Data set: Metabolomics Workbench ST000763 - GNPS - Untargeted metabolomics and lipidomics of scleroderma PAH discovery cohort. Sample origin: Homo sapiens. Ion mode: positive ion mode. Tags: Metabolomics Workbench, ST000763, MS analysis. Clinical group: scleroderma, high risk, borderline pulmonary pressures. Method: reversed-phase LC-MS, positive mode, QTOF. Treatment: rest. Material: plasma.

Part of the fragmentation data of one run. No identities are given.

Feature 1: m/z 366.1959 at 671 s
-----
88.0774 -- 4
88.1139 -- 24
201.0470 -- 23
201.9277 -- 3
223.1093 -- 6
279.0942 -- 100
282.1791 -- 5
314.9275 -- 9
331.9530 -- 4
366.1945 -- 9
-----

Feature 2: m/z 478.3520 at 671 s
-----
88.0772 -- 10
88.1134 -- 100
-----

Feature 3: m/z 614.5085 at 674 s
-----
83.0870 -- 1
89.0581 -- 1
100.1125 -- 23
133.0805 -- 1
238.9717 -- 1
252.9862 -- 2
267.0012 -- 5
268.9923 -- 1
281.0132 -- 10
295.0273 -- 2
309.0410 -- 3
341.3179 -- 1
415.2658 -- 1
549.3254 -- 4
563.3239 -- 3
563.3435 -- 5
563.3593 -- 1
579.3839 -- 8
579.5237 -- 2
597.3969 -- 3
597.4424 -- 4
614.5147 -- 100
-----

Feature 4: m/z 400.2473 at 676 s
-----
74.0974 -- 15
88.0770 -- 22
88.0821 -- 3
88.1135 -- 100
317.1992 -- 7
338.9784 -- 3
339.9703 -- 7
400.2518 -- 51
-----

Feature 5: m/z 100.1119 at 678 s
-----
53.0423 -- 4
55.0578 -- 100
83.0876 -- 70
100.1138 -- 58
-----

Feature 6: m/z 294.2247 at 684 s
-----
83.0869 -- 15
84.0821 -- 13
100.1125 -- 66
113.9514 -- 67
131.9617 -- 46
155.9990 -- 12
157.0500 -- 16
161.0957 -- 100
167.0814 -- 12
173.9611 -- 13
174.0087 -- 73
203.1064 -- 59
210.1245 -- 32
221.1182 -- 52
234.0301 -- 26
234.0595 -- 33
252.1038 -- 14
252.1342 -- 13
252.1608 -- 29
252.1839 -- 12
253.0560 -- 15
277.1789 -- 31
-----

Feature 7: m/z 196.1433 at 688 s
-----
54.9405 -- 3
69.9627 -- 18
71.9423 -- 13
112.0510 -- 4
113.9510 -- 100
154.0981 -- 5
154.9761 -- 97
196.1465 -- 16
-----

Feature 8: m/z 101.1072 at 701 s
-----
53.0411 -- 3
55.0572 -- 51
56.0603 -- 83
59.0628 -- 43
60.0482 -- 5
83.0869 -- 7
84.0901 -- 100
-----

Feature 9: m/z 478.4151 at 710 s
-----
88.0766 -- 11
88.1133 -- 100
-----

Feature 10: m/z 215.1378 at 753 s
-----
69.9638 -- 9
71.9415 -- 6
89.0352 -- 3
113.9512 -- 100
131.0814 -- 3
131.9620 -- 11
154.9772 -- 74
155.9974 -- 2
173.1270 -- 13
174.0091 -- 10
-----

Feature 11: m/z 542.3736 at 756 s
-----
196.9762 -- 10
206.9957 -- 5
222.9833 -- 10
225.0065 -- 48
235.0276 -- 12
253.0378 -- 4
477.2849 -- 5
507.3351 -- 100
525.3416 -- 8
525.3552 -- 3
542.3737 -- 78
-----

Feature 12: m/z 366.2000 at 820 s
-----
88.0767 -- 2
88.1126 -- 34
201.0476 -- 13
223.1063 -- 2
263.0186 -- 4
279.0935 -- 100
296.9172 -- 2
331.9532 -- 5
366.1970 -- 24
-----

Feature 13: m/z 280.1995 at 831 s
-----
98.9760 -- 100
99.9798 -- 22
137.0344 -- 12
149.0223 -- 44
150.0265 -- 50
158.9965 -- 30
159.0322 -- 39
160.0016 -- 28
160.0365 -- 37
160.9864 -- 9
196.1104 -- 8
197.1382 -- 9
201.0457 -- 36
202.0503 -- 64
206.0909 -- 9
210.1246 -- 9
220.0566 -- 19
220.0925 -- 17
238.1544 -- 32
238.1881 -- 7
252.1701 -- 13
280.2014 -- 67
-----

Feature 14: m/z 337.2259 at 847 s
-----
59.0628 -- 12
84.0819 -- 34
98.9760 -- 16
100.1146 -- 27
104.9947 -- 22
107.9676 -- 18
128.9541 -- 45
186.9931 -- 47
196.1412 -- 11
210.1617 -- 8
216.9514 -- 61
232.9686 -- 12
236.1405 -- 37
238.1537 -- 64
254.1496 -- 100
254.9789 -- 9
276.8965 -- 67
276.9423 -- 40
276.9599 -- 36
278.8893 -- 13
279.0959 -- 78
295.1754 -- 9
-----

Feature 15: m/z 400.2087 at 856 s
-----
74.0986 -- 13
80.9477 -- 2
88.0770 -- 37
88.1132 -- 100
100.1159 -- 4
128.9558 -- 6
220.9226 -- 4
227.0255 -- 17
257.9696 -- 6
279.9335 -- 11
295.9619 -- 3
339.9713 -- 20
340.0091 -- 5
363.9013 -- 3
383.2870 -- 8
-----

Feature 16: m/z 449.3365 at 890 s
-----
59.0631 -- 42
255.0226 -- 1
345.0172 -- 2
350.3436 -- 5
366.1979 -- 7
387.0794 -- 2
389.0034 -- 2
389.2080 -- 4
449.3409 -- 100
-----

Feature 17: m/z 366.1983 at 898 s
-----
88.0773 -- 3
88.1133 -- 36
201.0456 -- 15
223.1101 -- 3
263.0146 -- 4
279.0930 -- 100
296.9124 -- 3
314.9275 -- 2
331.9485 -- 4
348.9713 -- 2
366.2016 -- 30
-----

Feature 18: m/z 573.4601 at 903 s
-----
59.0628 -- 21
183.1870 -- 1
253.9804 -- 3
261.1078 -- 5
513.1923 -- 12
573.4654 -- 100
-----

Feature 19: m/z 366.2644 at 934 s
-----
88.0765 -- 3
88.1131 -- 42
100.1141 -- 3
201.0464 -- 12
223.1107 -- 3
279.0930 -- 100
282.1760 -- 2
324.1984 -- 3
331.2545 -- 2
-----

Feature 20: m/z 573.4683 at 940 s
-----
59.0637 -- 16
261.1172 -- 1
455.2253 -- 5
573.4668 -- 100
-----

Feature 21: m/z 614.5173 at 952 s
-----
55.0567 -- 1
83.0869 -- 1
100.1128 -- 28
252.9801 -- 1
266.9988 -- 2
281.0146 -- 4
295.0293 -- 2
309.0421 -- 1
549.3386 -- 1
563.3414 -- 6
579.3740 -- 6
597.3972 -- 1
597.4532 -- 1
614.5162 -- 100
-----

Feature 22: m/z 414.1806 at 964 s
-----
88.0764 -- 18
88.1134 -- 100
100.1139 -- 5
102.1280 -- 4
180.9807 -- 2
266.0284 -- 5
302.1476 -- 8
331.9775 -- 2
353.9033 -- 6
353.9424 -- 11
378.9203 -- 31
396.9360 -- 7
414.1822 -- 22
-----

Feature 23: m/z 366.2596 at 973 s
-----
88.0768 -- 2
88.1131 -- 39
100.1129 -- 3
201.0462 -- 11
223.1077 -- 4
263.0177 -- 3
279.0938 -- 100
282.1793 -- 3
-----

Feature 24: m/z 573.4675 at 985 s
-----
59.0629 -- 26
413.2634 -- 2
415.2715 -- 2
455.2275 -- 3
573.4659 -- 100
-----

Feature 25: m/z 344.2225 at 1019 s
-----
98.9843 -- 20
152.0625 -- 4
153.0701 -- 3
174.9916 -- 18
215.0259 -- 5
228.0959 -- 3
233.0351 -- 4
251.0013 -- 18
251.0447 -- 4
327.0076 -- 48
327.0781 -- 100
327.1993 -- 4
-----

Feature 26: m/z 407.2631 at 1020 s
-----
100.1128 -- 21
220.9998 -- 25
222.9927 -- 30
223.0746 -- 38
241.9450 -- 22
242.9604 -- 33
242.9900 -- 70
243.0232 -- 26
286.9193 -- 57
286.9451 -- 24
286.9782 -- 31
302.9072 -- 49
302.9794 -- 42
303.0076 -- 22
305.0074 -- 30
324.1993 -- 48
346.8837 -- 21
346.9743 -- 100
362.9701 -- 70
362.9900 -- 43
365.1740 -- 43
365.2137 -- 32
-----

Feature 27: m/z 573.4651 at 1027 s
-----
59.0628 -- 25
261.1198 -- 4
453.1821 -- 2
455.2110 -- 3
513.1780 -- 3
573.4671 -- 100
-----

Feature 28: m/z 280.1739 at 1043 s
-----
98.9764 -- 100
99.9792 -- 24
113.0597 -- 6
137.0341 -- 8
149.0234 -- 43
150.0263 -- 45
154.0587 -- 7
158.9963 -- 35
159.0324 -- 50
160.0005 -- 34
160.0360 -- 42
160.9875 -- 7
196.1077 -- 12
201.0457 -- 22
202.0492 -- 51
219.0537 -- 9
219.0867 -- 7
220.0202 -- 8
220.0569 -- 22
220.0936 -- 17
238.1541 -- 24
263.1485 -- 8
-----

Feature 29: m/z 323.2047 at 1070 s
-----
84.0820 -- 26
98.9763 -- 34
104.9923 -- 30
128.9521 -- 26
158.9023 -- 42
158.9994 -- 20
159.0317 -- 43
164.9195 -- 76
197.1336 -- 18
198.0866 -- 19
203.0370 -- 14
219.0915 -- 15
221.1411 -- 15
222.1224 -- 25
222.1588 -- 18
224.0910 -- 19
240.9014 -- 31
262.9808 -- 100
263.0773 -- 16
278.9239 -- 17
281.2030 -- 17
304.9028 -- 35
-----

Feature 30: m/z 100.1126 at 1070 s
-----
53.0420 -- 4
55.0579 -- 100
83.0877 -- 70
100.1139 -- 55
-----

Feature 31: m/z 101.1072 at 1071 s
-----
54.0462 -- 5
55.0573 -- 52
56.0611 -- 92
59.0635 -- 62
83.0874 -- 7
84.0906 -- 100
-----

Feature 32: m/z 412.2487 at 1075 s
-----
55.0569 -- 3
83.0869 -- 11
88.1145 -- 4
100.1123 -- 100
297.1789 -- 2
412.2470 -- 91
-----

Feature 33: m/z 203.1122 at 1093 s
-----
82.9956 -- 99
101.0086 -- 67
101.9548 -- 27
101.9700 -- 16
143.0192 -- 14
143.0555 -- 100
161.0646 -- 10
161.9681 -- 20
162.0037 -- 5
-----

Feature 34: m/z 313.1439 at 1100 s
-----
91.0559 -- 74
112.9229 -- 3
121.0301 -- 6
149.0235 -- 100
169.9033 -- 2
186.8887 -- 6
205.0822 -- 25
212.1231 -- 3
214.1300 -- 3
253.0007 -- 4
253.2261 -- 2
270.9069 -- 4
296.1896 -- 2
313.1404 -- 63
-----

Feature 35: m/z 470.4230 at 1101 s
-----
59.0641 -- 3
88.0712 -- 2
88.1120 -- 2
100.1121 -- 67
100.8996 -- 4
101.1053 -- 2
143.1517 -- 5
144.1608 -- 4
366.0847 -- 8
371.1717 -- 6
371.2214 -- 2
383.2264 -- 8
383.3253 -- 6
383.3452 -- 4
411.0896 -- 2
453.3108 -- 4
470.4205 -- 100
-----

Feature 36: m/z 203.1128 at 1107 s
-----
82.9979 -- 87
98.1024 -- 3
98.9760 -- 5
101.0083 -- 57
101.9509 -- 14
128.9532 -- 23
143.0196 -- 14
143.0335 -- 12
143.0549 -- 100
161.9673 -- 15
162.0111 -- 2
162.0318 -- 4
203.1129 -- 39
-----
